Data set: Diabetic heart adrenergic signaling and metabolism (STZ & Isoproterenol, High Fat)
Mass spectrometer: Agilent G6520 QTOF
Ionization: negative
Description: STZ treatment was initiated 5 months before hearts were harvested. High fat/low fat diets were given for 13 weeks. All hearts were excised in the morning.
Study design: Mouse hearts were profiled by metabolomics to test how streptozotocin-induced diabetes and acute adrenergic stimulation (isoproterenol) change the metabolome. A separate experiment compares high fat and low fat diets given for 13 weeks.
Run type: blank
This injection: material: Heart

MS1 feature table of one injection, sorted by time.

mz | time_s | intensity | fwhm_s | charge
1057.994 | 308 | 5.8e3 | 10 | 1
814.509 | 308 | 4.3e3 | 51 | 1
252.033 | 308 | 3.9e3 | 10 | 1
838.532 | 308 | 3.0e3 | 36 | -
314.092 | 308 | 1.7e3 | 7 | -
245.071 | 309 | 2.1e3 | 7 | -
156.004 | 309 | 1.4e3 | 8 | -
171.095 | 311 | 5.4e3 | 12 | -
172.953 | 311 | 1.9e3 | 30 | -
473.295 | 311 | 1.6e3 | 15 | 1
218.988 | 311 | 1.6e3 | 11 | -
277.147 | 312 | 2.0e3 | 9 | -
218.986 | 312 | 1.9e3 | 11 | -
256.084 | 313 | 1.4e3 | 24 | -
119.940 | 315 | 1.4e3 | 11 | -
844.533 | 317 | 1.4e3 | 45 | -
200.120 | 318 | 2.6e3 | 15 | -
385.222 | 319 | 2.3e3 | 12 | 1
61.985 | 319 | 2.0e3 | 12 | -
284.257 | 320 | 1.4e3 | 7 | -
213.008 | 321 | 5.7e3 | 10 | -
107.044 | 321 | 5.3e3 | 11 | -
270.196 | 321 | 4.4e3 | 13 | -
842.524 | 322 | 5.2e3 | 57 | 1
817.512 | 322 | 4.7e3 | 42 | -
485.294 | 322 | 1.5e3 | 27 | -
841.541 | 323 | 3.8e3 | 34 | -
1036.008 | 324 | 2.3e3 | 12 | 1
167.027 | 325 | 4.3e3 | 9 | -
267.063 | 325 | 4.2e3 | 30 | 1
818.509 | 325 | 4.0e3 | 37 | -
256.957 | 325 | 3.4e3 | 10 | -
677.225 | 325 | 1.4e3 | 11 | -
258.955 | 326 | 3.8e3 | 7 | -
812.512 | 327 | 1.6e3 | 35 | -
152.035 | 327 | 1.6e3 | 51 | -
197.069 | 328 | 2.3e3 | 12 | -
819.515 | 328 | 1.7e3 | 33 | -
462.161 | 328 | 1.6e3 | 11 | -
215.089 | 328 | 1.5e3 | 8 | -
199.159 | 329 | 2.1e3 | 26 | -
471.284 | 329 | 1.9e3 | 12 | -
123.037 | 329 | 1.4e3 | 11 | -
108.038 | 330 | 5.2e3 | 9 | -
215.024 | 330 | 5.1e3 | 16 | -
285.089 | 330 | 1.9e3 | 27 | -
130.069 | 331 | 5.4e3 | 9 | -
159.035 | 331 | 3.8e3 | 9 | -
202.053 | 331 | 3.6e3 | 10 | -
127.051 | 331 | 2.3e3 | 7 | -
102.051 | 331 | 2.0e3 | 52 | -
256.082 | 331 | 1.6e3 | 9 | -
571.268 | 332 | 3.1e3 | 11 | 1
141.068 | 332 | 3.0e3 | 7 | -
1150.054 | 332 | 1.8e3 | 9 | 1
318.086 | 332 | 1.8e3 | 50 | -
445.274 | 332 | 1.7e3 | 9 | -
160.044 | 332 | 1.5e3 | 7 | -
207.060 | 333 | 5.1e3 | 141 | -
120.037 | 333 | 2.8e3 | 10 | -
211.070 | 333 | 2.4e3 | 16 | -
164.028 | 333 | 2.1e3 | 7 | -
391.194 | 333 | 2.1e3 | 9 | -
263.012 | 333 | 1.6e3 | 12 | -
220.106 | 333 | 1.6e3 | 19 | -
195.060 | 333 | 1.4e3 | 6 | -
134.054 | 333 | 1.3e3 | 10 | -
229.143 | 334 | 4.7e3 | 12 | -
369.213 | 334 | 3.2e3 | 13 | -
170.998 | 334 | 3.2e3 | 52 | -
483.287 | 334 | 2.7e3 | 10 | 1
277.141 | 334 | 2.7e3 | 10 | -
503.304 | 334 | 2.5e3 | 15 | 1
294.055 | 334 | 2.1e3 | 19 | -
600.253 | 334 | 2.0e3 | 7 | -
239.069 | 334 | 1.6e3 | 40 | -
498.262 | 335 | 2.6e3 | 7 | -
151.034 | 335 | 2.5e3 | 7 | -
187.028 | 335 | 1.9e3 | 8 | -
508.258 | 335 | 1.8e3 | 11 | -
196.066 | 335 | 1.7e3 | 28 | -
188.020 | 335 | 1.6e3 | 7 | -
387.236 | 335 | 1.6e3 | 12 | -
256.086 | 335 | 1.5e3 | 18 | -
317.109 | 335 | 1.4e3 | 9 | -
413.284 | 336 | 4.2e3 | 8 | 1
367.198 | 336 | 3.6e3 | 10 | 1
389.253 | 336 | 3.1e3 | 12 | 1
183.090 | 336 | 2.4e3 | 9 | -
341.101 | 336 | 1.7e3 | 20 | -
815.528 | 336 | 1.5e3 | 26 | -
155.062 | 336 | 1.4e3 | 13 | -
569.254 | 336 | 1.4e3 | 7 | -
316.104 | 337 | 3.6e3 | 53 | -
515.277 | 337 | 2.6e3 | 10 | 1
353.219 | 337 | 2.5e3 | 19 | -
127.045 | 337 | 2.4e3 | 24 | -
206.072 | 337 | 1.7e3 | 6 | -
156.051 | 338 | 2.2e3 | 10 | -
343.197 | 338 | 2.0e3 | 9 | -
